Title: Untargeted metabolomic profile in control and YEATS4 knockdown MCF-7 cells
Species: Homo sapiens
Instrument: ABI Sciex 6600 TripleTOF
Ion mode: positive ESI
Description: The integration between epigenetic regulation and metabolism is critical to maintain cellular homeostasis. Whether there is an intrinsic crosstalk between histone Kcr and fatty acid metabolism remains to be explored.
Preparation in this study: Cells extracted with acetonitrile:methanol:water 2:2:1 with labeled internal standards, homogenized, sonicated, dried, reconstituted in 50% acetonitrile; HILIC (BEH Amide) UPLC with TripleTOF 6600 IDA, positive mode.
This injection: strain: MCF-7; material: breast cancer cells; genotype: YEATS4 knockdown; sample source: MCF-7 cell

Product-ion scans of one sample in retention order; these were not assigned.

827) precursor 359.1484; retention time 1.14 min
44.050 0.260, 45.034 0.171, 55.058 0.171, 72.083 0.171, 73.031 0.342, 99.046 0.171, 117.060 0.260, 143.086 0.171, 157.099 0.171, 172.096 0.171, 175.109 0.171, 185.098 0.171, 243.091 1.000, 285.111 0.342.

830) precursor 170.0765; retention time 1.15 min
70.070 0.200, 81.073 0.200, 82.051 0.200, 89.043 0.400, 91.039 0.200, 92.053 0.600, 93.059 0.600, 94.964 0.200, 116.059 1.000, 128.052 0.400, 143.064 0.800, 153.051 1.000, 154.051 0.400, 170.074 1.000.

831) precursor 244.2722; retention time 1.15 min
43.056 0.092, 46.939 0.092, 57.074 0.092, 58.068 0.092, 74.024 0.092, 76.078 0.184, 85.110 0.092, 91.063 0.092, 93.073 0.092, 117.060 0.276, 130.072 0.536, 144.069 0.184, 226.258 0.184, 244.273 1.000.

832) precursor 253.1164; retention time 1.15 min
57.072 1.000, 69.047 1.000, 93.989 0.500, 97.890 0.500, 104.938 0.500, 123.048 0.500, 126.943 0.500, 130.069 1.000, 136.067 0.500, 137.101 0.500, 139.108 0.500, 141.072 0.500, 147.042 0.500, 157.078 0.500.

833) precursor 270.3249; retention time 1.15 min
46.068 0.500, 48.952 0.250, 59.048 0.250, 67.056 0.250, 70.066 0.250, 90.028 0.250, 91.943 0.250, 93.055 0.250, 96.048 0.250, 99.058 0.250, 112.041 0.500, 133.088 0.250, 242.081 0.500, 270.327 1.000.

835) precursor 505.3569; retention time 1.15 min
47.921 0.048, 70.065 0.048, 89.064 0.095, 94.031 0.048, 98.983 0.048, 130.089 1.000, 177.114 0.048, 191.894 0.095, 264.727 0.048, 282.941 0.048, 356.136 0.048, 376.256 0.095, 406.987 0.048, 481.529 0.048.

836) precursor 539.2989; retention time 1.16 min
81.070 0.400, 130.093 0.600, 147.072 0.400, 155.018 0.400, 209.137 0.400, 213.177 0.400, 223.075 0.400, 269.232 0.400, 281.067 0.800, 282.060 1.000, 283.057 0.800, 284.058 0.800, 311.255 0.400, 418.062 0.800.

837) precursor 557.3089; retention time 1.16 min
95.089 0.184, 128.845 0.061, 129.056 0.061, 131.080 0.061, 133.077 0.061, 147.120 0.184, 173.028 0.122, 224.854 0.122, 269.239 0.122, 293.236 0.306, 311.248 0.122, 367.276 0.122, 376.226 0.122, 385.295 1.000.

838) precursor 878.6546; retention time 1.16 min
184.077 1.000, 194.200 0.200, 194.937 0.200, 202.178 0.200, 204.210 0.200, 209.831 0.200, 332.088 0.400, 385.295 0.400, 754.542 0.400, 769.068 0.400, 780.581 0.400, 819.546 0.400, 834.630 0.400, 860.644 0.400.

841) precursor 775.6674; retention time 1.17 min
86.095 0.037, 98.987 0.037, 184.081 1.000, 185.085 0.278, 186.078 0.057, 327.089 0.037, 383.925 0.037, 476.319 0.037, 603.564 0.037, 634.230 0.037, 634.436 0.057, 635.537 0.037, 745.566 0.037, 757.595 0.057.

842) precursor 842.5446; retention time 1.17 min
140.931 0.058, 184.073 0.367, 185.081 0.058, 186.082 0.058, 199.002 0.058, 216.766 0.058, 381.662 0.058, 401.906 0.058, 415.360 0.058, 584.173 0.058, 652.456 0.058, 701.576 1.000, 775.638 0.175, 783.552 0.117.

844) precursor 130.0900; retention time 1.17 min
70.068 1.000.

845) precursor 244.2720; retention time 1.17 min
58.065 0.043, 70.068 1.000, 71.086 0.043, 74.029 0.029, 76.077 0.057, 80.050 0.029, 101.954 0.029, 103.058 0.029, 130.069 0.080, 244.275 0.071.

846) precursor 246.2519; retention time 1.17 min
55.056 0.635, 67.056 0.276, 70.066 0.276, 81.074 0.276, 83.086 0.276, 87.028 0.276, 88.080 0.368, 95.087 0.276, 102.097 0.276, 106.089 0.459, 136.067 0.276, 142.170 0.276, 228.243 0.276, 246.252 1.000.

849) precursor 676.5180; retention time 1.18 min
184.081 1.000, 676.521 0.346.

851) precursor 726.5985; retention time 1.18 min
58.049 0.027, 71.072 0.027, 86.101 0.041, 124.995 0.027, 146.982 0.054, 184.079 1.000, 257.280 0.027, 433.231 0.027, 521.472 0.041, 543.455 0.087, 585.519 0.068, 604.293 0.027, 667.460 0.308, 678.533 0.875.

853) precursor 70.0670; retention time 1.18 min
41.028 0.250, 41.943 0.250, 43.006 0.250, 43.401 0.250, 46.937 0.214, 48.901 0.214, 50.060 0.214, 53.016 0.214, 53.974 0.214, 54.811 0.500, 55.485 0.250, 55.828 0.250, 68.047 0.250, 70.068 1.000.

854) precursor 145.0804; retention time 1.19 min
42.033 0.073, 43.021 0.073, 44.050 0.256, 57.069 0.085, 62.930 1.000, 70.930 0.085, 82.068 0.085, 91.057 0.342, 103.963 0.171, 118.072 0.256, 119.919 0.085, 128.054 0.256, 129.061 0.085, 131.972 0.171.

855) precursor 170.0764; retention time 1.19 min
44.051 0.076, 65.040 0.076, 70.066 0.076, 89.043 0.076, 92.052 0.114, 93.060 0.189, 107.052 0.076, 116.054 0.297, 117.060 0.076, 128.057 0.189, 142.057 0.114, 143.064 0.522, 153.053 0.580, 170.078 1.000.

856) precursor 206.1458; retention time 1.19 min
41.039 0.169, 43.019 0.169, 57.034 0.169, 58.065 0.423, 59.050 0.169, 64.928 0.169, 67.057 0.254, 74.025 0.339, 76.075 1.000, 84.047 0.254, 85.069 0.169, 95.057 0.169, 102.061 0.169, 122.062 0.254.

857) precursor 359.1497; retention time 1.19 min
41.030 0.177, 57.036 0.353, 73.029 0.529, 99.046 0.353, 109.984 0.177, 117.058 0.706, 198.079 0.353, 240.113 0.353, 243.093 1.000, 262.125 0.353, 269.131 0.353, 285.108 0.706, 286.146 0.353, 322.276 0.353.

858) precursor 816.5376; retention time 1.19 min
104.109 0.225, 135.104 0.112, 154.188 0.112, 156.815 0.112, 172.151 0.112, 172.967 0.112, 184.081 1.000, 185.085 0.112, 189.191 0.112, 190.819 0.112, 195.123 0.112, 485.423 0.225, 575.311 0.225, 675.552 0.449.

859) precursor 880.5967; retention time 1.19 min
184.081 1.000, 192.229 0.183, 203.764 0.183, 204.049 0.183, 221.152 0.183, 243.132 0.183, 305.881 0.365, 619.166 0.365, 782.593 0.365, 816.660 0.365, 850.642 0.365, 860.430 0.365, 862.632 0.365, 878.714 0.365.

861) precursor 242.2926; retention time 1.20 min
46.066 0.183, 57.074 0.365, 71.084 0.365, 75.043 0.183, 98.036 0.183, 112.123 0.183, 128.957 0.365, 143.089 0.183, 147.140 0.156, 148.812 0.156, 149.090 0.156, 152.110 0.156, 153.094 0.156, 242.296 1.000.

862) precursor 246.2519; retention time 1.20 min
41.040 0.204, 55.054 0.204, 58.995 0.306, 67.056 0.204, 69.072 0.204, 70.068 0.408, 72.082 0.204, 76.025 0.204, 86.991 0.306, 88.079 0.510, 106.090 0.306, 142.161 0.306, 228.236 0.408, 246.249 1.000.

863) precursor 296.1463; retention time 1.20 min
59.050 0.279, 85.030 0.056, 87.028 0.056, 113.028 0.056, 136.062 0.056, 149.023 0.111, 150.080 0.111, 162.157 0.111, 164.098 1.000, 180.079 0.056, 219.150 0.056, 228.234 0.111, 246.249 0.111, 251.138 0.056.

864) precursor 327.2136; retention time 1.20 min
45.037 0.039, 77.015 0.039, 80.982 0.039, 89.062 0.117, 98.987 1.000, 122.082 0.039, 123.070 0.039, 124.085 0.039, 133.091 0.039, 164.105 0.078, 215.032 0.078, 228.098 0.078, 251.058 0.078, 293.171 0.078.

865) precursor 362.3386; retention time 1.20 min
54.049 0.188, 75.046 0.188, 82.115 0.375, 98.991 0.188, 114.060 0.188, 122.156 0.188, 132.106 0.188, 134.027 0.188, 146.124 0.375, 155.008 0.188, 157.067 0.188, 182.898 0.188, 300.303 0.938, 362.340 1.000.

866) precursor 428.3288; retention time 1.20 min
43.961 0.200, 45.045 0.200, 56.073 0.200, 66.905 0.200, 73.026 0.200, 76.082 0.200, 87.047 0.200, 99.046 0.200, 119.933 0.400, 155.074 0.400, 171.150 0.400, 221.175 0.400, 257.197 0.400, 428.328 1.000.

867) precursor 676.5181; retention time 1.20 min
184.079 1.000, 676.520 0.274.

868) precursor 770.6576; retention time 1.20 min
86.099 0.021, 115.951 0.021, 184.081 1.000, 185.081 0.052, 186.084 0.021, 303.357 0.021, 492.864 0.021, 620.688 0.021, 627.541 0.021, 628.570 0.021, 629.560 0.074, 663.490 0.021, 676.520 0.082, 711.456 0.058.

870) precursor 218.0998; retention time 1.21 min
91.055 0.031, 118.067 0.083, 145.080 1.000, 147.059 0.077, 157.081 0.022.

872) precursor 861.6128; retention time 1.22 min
184.079 1.000, 185.083 0.093, 802.537 0.040, 804.581 0.024.

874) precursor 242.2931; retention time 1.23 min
41.040 0.060, 43.056 0.090, 44.050 0.060, 46.066 0.178, 57.072 0.151, 71.091 0.060, 83.088 0.060, 91.055 0.060, 100.053 0.030, 103.961 0.030, 106.063 0.030, 109.108 0.060, 181.154 0.060, 242.294 1.000.

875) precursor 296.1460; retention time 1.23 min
57.034 0.021, 59.050 0.144, 69.034 0.021, 72.044 0.021, 73.031 0.021, 85.030 0.021, 87.047 0.042, 115.042 0.021, 120.044 0.021, 136.067 0.021, 149.029 0.042, 150.085 0.083, 163.025 0.021, 164.098 1.000.

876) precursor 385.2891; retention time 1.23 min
55.056 0.232, 57.033 0.232, 67.060 0.309, 79.056 0.309, 81.071 0.674, 91.058 1.000, 93.073 0.387, 95.090 0.232, 105.073 0.547, 117.075 0.387, 119.090 0.232, 121.102 0.232, 145.105 0.232, 385.286 0.309.

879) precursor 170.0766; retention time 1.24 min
43.055 0.024, 44.050 0.024, 77.039 0.032, 82.049 0.032, 89.039 0.040, 92.052 0.137, 93.060 0.245, 107.053 0.032, 116.051 0.395, 128.054 0.168, 142.057 0.067, 143.064 0.440, 153.049 0.429, 170.076 1.000.

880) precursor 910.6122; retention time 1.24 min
134.903 0.286, 142.064 0.286, 142.894 0.286, 184.077 1.000, 202.928 0.286, 377.189 0.286, 403.838 0.286, 408.659 0.286, 477.673 0.286, 523.779 0.286, 546.210 0.286, 551.524 0.286, 594.164 0.286, 594.425 0.286.

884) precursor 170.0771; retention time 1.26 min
89.044 0.061, 92.052 0.061, 93.062 0.186, 95.033 0.061, 99.025 0.061, 115.058 0.061, 116.054 0.225, 128.052 0.122, 141.047 0.061, 142.054 0.091, 143.067 0.671, 153.051 0.486, 154.042 0.061, 170.076 1.000.

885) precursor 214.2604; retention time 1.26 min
41.040 0.259, 43.055 0.259, 46.067 0.432, 55.052 0.086, 57.069 0.432, 59.051 0.086, 67.056 0.086, 71.088 0.173, 72.083 0.346, 105.957 0.173, 107.088 0.173, 152.034 0.173, 170.078 0.173, 214.257 1.000.

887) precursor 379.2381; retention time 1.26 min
81.065 0.082, 112.118 0.082, 120.085 0.163, 129.058 0.082, 172.139 1.000, 180.109 0.082, 182.071 0.082, 186.086 0.082, 191.907 0.082, 197.931 0.082, 217.199 0.082, 224.138 0.082, 244.750 0.082, 362.027 0.163.

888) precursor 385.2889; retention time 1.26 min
55.055 0.253, 67.054 0.506, 69.072 0.253, 71.086 0.253, 79.056 1.000, 81.074 0.380, 91.057 0.506, 93.071 0.506, 95.089 0.380, 105.075 0.506, 107.088 0.253, 119.091 0.632, 131.095 0.380, 133.104 0.506.

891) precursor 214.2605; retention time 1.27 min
43.054 0.522, 46.069 0.313, 55.054 0.104, 57.070 1.000, 71.089 0.209, 72.085 0.209, 73.031 0.104, 79.022 0.104, 81.074 0.104, 82.068 0.104, 85.101 0.209, 95.091 0.104, 113.041 0.104, 214.260 0.975.

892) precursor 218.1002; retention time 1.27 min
118.070 0.085, 130.067 0.021, 145.080 1.000, 146.065 0.031, 147.060 0.178, 157.081 0.062, 173.082 0.023.

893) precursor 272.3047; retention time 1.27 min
41.042 0.185, 43.055 0.185, 44.049 0.185, 57.071 1.000, 62.063 0.463, 71.090 0.370, 75.029 0.701, 81.073 0.185, 85.103 0.185, 86.061 0.185, 93.071 0.185, 104.073 0.278, 145.078 0.370, 147.055 0.185.

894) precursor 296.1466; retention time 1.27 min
45.036 0.032, 49.945 0.032, 57.036 0.048, 59.052 0.048, 85.031 0.032, 87.049 0.048, 103.022 0.032, 130.166 0.032, 136.065 0.032, 149.028 0.080, 150.082 0.093, 164.096 1.000.

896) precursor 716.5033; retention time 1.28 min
86.100 0.027, 89.062 0.036, 184.077 0.838, 575.530 1.000.

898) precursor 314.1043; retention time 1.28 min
43.058 0.112, 56.048 0.112, 67.062 0.112, 70.066 1.000, 91.058 0.171, 95.082 0.112, 97.029 0.225, 130.070 0.171, 136.068 0.792, 141.109 0.112, 158.062 0.112, 164.060 0.112, 246.816 0.112, 278.263 0.112.

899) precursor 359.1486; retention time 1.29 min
43.020 0.109, 45.036 0.167, 57.036 0.109, 59.049 0.109, 71.050 0.276, 72.085 0.109, 73.030 0.417, 81.039 0.109, 93.995 0.109, 99.051 0.109, 117.057 0.464, 169.073 0.109, 243.093 1.000, 285.118 0.276.

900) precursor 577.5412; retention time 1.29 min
67.996 0.056, 71.085 0.056, 85.101 0.056, 89.063 0.056, 93.071 0.056, 95.086 0.113, 97.104 0.056, 137.137 0.056, 149.137 0.056, 239.249 0.086, 265.267 0.056, 388.313 0.056, 520.141 0.056, 577.541 1.000.

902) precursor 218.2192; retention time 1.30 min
70.066 0.024, 88.075 0.021, 91.055 0.025, 118.067 0.117, 130.069 0.033, 144.088 0.025, 145.080 1.000, 146.063 0.044, 147.060 0.227, 157.081 0.069, 173.078 0.025, 218.217 0.023.

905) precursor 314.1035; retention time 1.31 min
49.077 0.115, 55.057 0.115, 60.048 0.115, 70.068 0.901, 71.089 0.115, 83.052 0.115, 91.061 0.115, 95.094 0.115, 97.034 0.335, 130.072 0.231, 136.067 1.000, 141.111 0.115, 158.069 0.115, 164.065 0.176.

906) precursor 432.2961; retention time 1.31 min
45.035 0.120, 89.060 1.000, 91.080 0.079, 119.097 0.079, 125.066 0.041, 133.090 0.579, 137.060 0.041, 146.060 0.041, 147.081 0.041, 159.087 0.041, 177.116 0.120, 184.083 0.199, 283.187 0.079, 415.285 0.079.

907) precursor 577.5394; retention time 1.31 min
71.088 0.070, 83.087 0.070, 85.104 0.070, 95.087 0.115, 111.118 0.046, 121.106 0.070, 123.124 0.046, 135.124 0.046, 165.167 0.046, 239.245 0.046, 265.274 0.046, 388.321 0.046, 395.748 0.046, 577.538 1.000.

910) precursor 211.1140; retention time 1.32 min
55.055 0.068, 59.051 0.101, 68.053 0.169, 70.066 1.000, 86.063 0.764, 98.062 0.638, 109.105 0.068, 114.058 0.947, 130.070 0.101, 134.066 0.169, 150.058 0.101, 152.077 0.101, 184.098 0.101, 194.076 0.101.

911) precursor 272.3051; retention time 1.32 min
41.040 0.120, 43.055 0.239, 44.051 0.179, 57.071 0.521, 58.068 0.120, 62.063 0.680, 69.074 0.239, 71.086 1.000, 75.027 0.436, 81.073 0.120, 83.086 0.120, 85.104 0.239, 121.102 0.179, 272.306 0.239.

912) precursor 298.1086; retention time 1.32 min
61.012 0.047, 75.027 0.024, 136.067 1.000.

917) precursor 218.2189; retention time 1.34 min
70.068 0.023, 88.076 0.022, 91.055 0.028, 118.070 0.090, 130.069 0.065, 144.083 0.048, 145.080 1.000, 146.065 0.033, 147.059 0.258, 157.081 0.047, 173.075 0.026.

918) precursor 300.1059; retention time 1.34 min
45.034 0.110, 63.007 0.036, 77.025 0.031, 89.062 0.205, 133.090 0.049, 136.065 1.000, 137.067 0.079, 138.072 0.036.

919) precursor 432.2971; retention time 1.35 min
45.035 0.154, 87.048 0.058, 89.060 1.000, 133.088 0.693, 136.068 0.145, 137.065 0.039, 177.114 0.181, 239.152 0.039, 371.238 0.039, 415.265 0.058.

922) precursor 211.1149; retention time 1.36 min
44.050 0.041, 58.067 0.062, 67.057 0.041, 68.051 0.146, 70.068 1.000, 83.088 0.041, 86.062 0.752, 96.048 0.041, 98.062 0.787, 99.058 0.041, 114.058 0.496, 134.067 0.082, 152.075 0.062, 184.096 0.104.

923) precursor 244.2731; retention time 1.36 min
41.040 0.053, 43.055 0.303, 44.049 0.248, 57.071 0.664, 62.063 0.226, 69.071 0.053, 71.085 0.506, 74.030 0.105, 79.057 0.053, 85.104 0.175, 107.088 0.080, 117.064 0.105, 130.067 1.000, 144.074 0.105.

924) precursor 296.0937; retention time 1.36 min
55.017 0.030, 57.035 0.040, 59.053 0.050, 87.044 0.055, 101.061 0.050, 103.025 0.050, 136.062 0.082, 149.032 0.075, 150.082 0.109, 164.099 1.000.

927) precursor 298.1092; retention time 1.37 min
61.012 0.034, 136.066 1.000.

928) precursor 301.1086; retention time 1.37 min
61.014 0.034, 69.034 0.020, 136.066 1.000, 137.068 0.079, 145.037 0.020, 298.357 0.020.

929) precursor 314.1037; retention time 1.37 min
57.071 0.039, 69.035 0.058, 70.068 0.210, 83.050 0.039, 91.054 0.039, 97.031 0.759, 105.070 0.039, 135.055 0.039, 136.063 1.000, 141.109 0.039, 143.019 0.039, 156.079 0.039, 164.058 0.107, 178.076 0.097.

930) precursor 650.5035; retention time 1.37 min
144.041 0.021, 145.102 0.021, 152.967 0.021, 157.090 0.021, 161.139 0.021, 174.134 0.021, 177.874 0.042, 179.198 0.021, 184.078 1.000, 186.086 0.021, 199.111 0.021, 222.097 0.042, 338.006 0.042, 509.465 0.042.

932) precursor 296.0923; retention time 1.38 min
57.035 0.043, 59.049 0.061, 87.045 0.043, 136.066 0.076, 149.027 0.119, 150.082 0.040, 164.098 1.000.

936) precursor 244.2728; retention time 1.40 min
41.039 0.139, 43.055 0.424, 44.052 0.259, 54.001 0.024, 55.057 0.024, 57.071 1.000, 62.064 0.292, 69.071 0.024, 71.086 0.545, 74.026 0.061, 85.101 0.101, 117.063 0.037, 130.068 0.421, 244.271 0.061.

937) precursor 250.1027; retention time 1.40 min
67.018 0.030, 101.066 0.036, 119.039 0.033, 136.066 1.000.

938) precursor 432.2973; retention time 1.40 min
45.033 0.211, 87.048 0.025, 89.061 1.000, 131.075 0.025, 133.089 0.698, 136.068 0.041, 177.117 0.180, 221.146 0.041, 415.270 0.071.

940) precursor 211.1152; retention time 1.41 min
57.072 0.040, 58.066 0.061, 59.050 0.080, 68.051 0.157, 69.036 0.040, 70.068 1.000, 81.037 0.040, 86.063 0.683, 98.063 0.876, 114.057 0.387, 134.066 0.061, 152.075 0.061, 184.090 0.080, 211.111 0.882.

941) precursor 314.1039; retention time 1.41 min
44.051 0.027, 57.070 0.027, 67.053 0.027, 69.034 0.027, 70.066 0.365, 75.027 0.041, 81.071 0.027, 86.095 0.027, 89.062 0.041, 97.029 0.515, 136.065 1.000, 141.107 0.067, 164.065 0.067, 178.076 0.041.

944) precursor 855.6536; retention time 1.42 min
60.082 0.112, 138.947 0.071, 141.087 0.071, 184.080 1.000, 185.079 0.143, 298.107 0.143, 525.253 0.112, 754.568 0.112, 811.627 0.194, 819.518 0.265, 823.570 0.112, 825.612 0.184, 837.596 0.275, 838.577 0.112.

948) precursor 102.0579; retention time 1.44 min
41.040 0.348, 42.035 0.201, 43.018 1.000, 44.014 0.054, 46.031 0.033, 46.949 0.022, 54.000 0.022, 56.050 0.103, 57.034 0.126, 58.066 0.054, 60.045 0.783, 72.083 0.022, 74.101 0.022, 85.031 0.092.

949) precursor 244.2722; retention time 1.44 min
41.038 0.125, 43.054 0.468, 44.051 0.559, 45.037 0.024, 55.054 0.024, 57.070 1.000, 62.060 0.819, 69.069 0.024, 71.086 0.838, 74.026 0.024, 85.102 0.417, 117.061 0.036, 130.069 0.400, 244.271 0.276.

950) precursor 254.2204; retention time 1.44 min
45.036 0.309, 57.071 0.471, 59.051 0.779, 79.053 0.309, 81.073 0.309, 83.086 0.309, 85.066 0.309, 87.045 1.000, 91.057 0.309, 103.082 0.309, 107.088 0.309, 109.100 0.309, 126.092 0.309, 158.081 0.309.

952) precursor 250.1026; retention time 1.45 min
67.018 0.026, 119.039 0.023, 136.065 1.000.

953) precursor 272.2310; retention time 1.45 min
41.039 0.117, 43.055 0.235, 44.051 0.117, 57.069 0.293, 62.059 0.293, 69.071 0.235, 71.088 0.176, 75.026 0.235, 81.071 0.235, 83.087 0.235, 85.101 0.176, 95.090 0.176, 107.084 0.176, 136.068 1.000.

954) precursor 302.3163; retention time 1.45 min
60.047 1.000, 69.069 0.667, 70.066 0.667, 81.069 0.667, 83.090 0.667, 85.066 0.667, 86.993 0.667, 130.067 0.667, 136.072 0.667, 137.070 0.667, 138.076 0.667, 254.298 1.000, 266.294 0.667, 284.307 1.000.

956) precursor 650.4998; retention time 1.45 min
60.044 0.031, 145.104 0.031, 177.116 0.031, 184.081 1.000, 269.839 0.031, 339.305 0.031, 648.918 0.031, 650.501 0.292.

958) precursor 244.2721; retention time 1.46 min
41.040 0.188, 43.054 0.574, 44.050 0.474, 55.056 0.025, 57.071 1.000, 62.062 0.610, 71.085 0.610, 85.103 0.347, 117.063 0.020, 130.069 0.371, 143.064 0.022, 144.069 0.027, 244.271 0.179.

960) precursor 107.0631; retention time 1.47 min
45.033 0.035, 51.023 0.140, 53.040 0.259, 55.019 0.199, 63.029 0.035, 65.037 0.035, 67.041 0.035, 77.041 1.000, 78.047 0.035, 79.056 0.118, 80.052 0.090, 81.036 0.054, 105.045 0.090.

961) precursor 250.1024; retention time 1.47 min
119.040 0.023, 136.067 1.000.

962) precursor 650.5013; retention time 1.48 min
119.037 0.025, 136.065 0.372, 184.081 1.000, 185.087 0.038, 231.901 0.025, 374.068 0.025, 606.371 0.025, 625.357 0.025, 632.385 0.025, 650.501 0.325.

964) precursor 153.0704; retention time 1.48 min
44.013 0.035, 53.039 0.043, 65.039 0.092, 80.051 0.384, 90.036 0.020, 92.052 0.056, 107.064 1.000, 108.046 0.034, 135.059 0.138.

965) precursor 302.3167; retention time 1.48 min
55.054 0.182, 60.046 0.847, 67.056 0.182, 69.071 0.239, 80.050 0.591, 81.070 0.301, 83.090 0.239, 95.091 0.239, 97.103 0.182, 107.065 1.000, 136.062 0.182, 254.298 0.182, 266.289 0.239, 284.307 0.477.

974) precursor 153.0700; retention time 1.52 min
44.014 0.047, 53.039 0.037, 65.040 0.090, 80.051 0.412, 90.036 0.028, 92.051 0.051, 107.062 1.000, 108.049 0.033, 135.059 0.138.

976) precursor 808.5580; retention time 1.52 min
184.079 1.000.

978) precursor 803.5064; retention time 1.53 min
59.073 0.029, 184.079 1.000, 185.081 0.037, 619.485 0.029, 620.503 0.050, 649.523 0.037, 743.500 0.037, 744.485 0.126, 745.609 0.037, 759.597 0.071, 767.476 0.037, 773.581 0.066, 785.628 0.176, 801.093 0.037.

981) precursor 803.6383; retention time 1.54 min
51.982 0.060, 58.067 0.060, 78.061 0.060, 86.103 0.060, 184.081 1.000, 185.085 0.090, 229.734 0.060, 620.496 0.163, 705.573 0.090, 726.500 0.090, 744.512 0.150, 759.600 0.120, 773.612 0.120, 785.608 0.180.
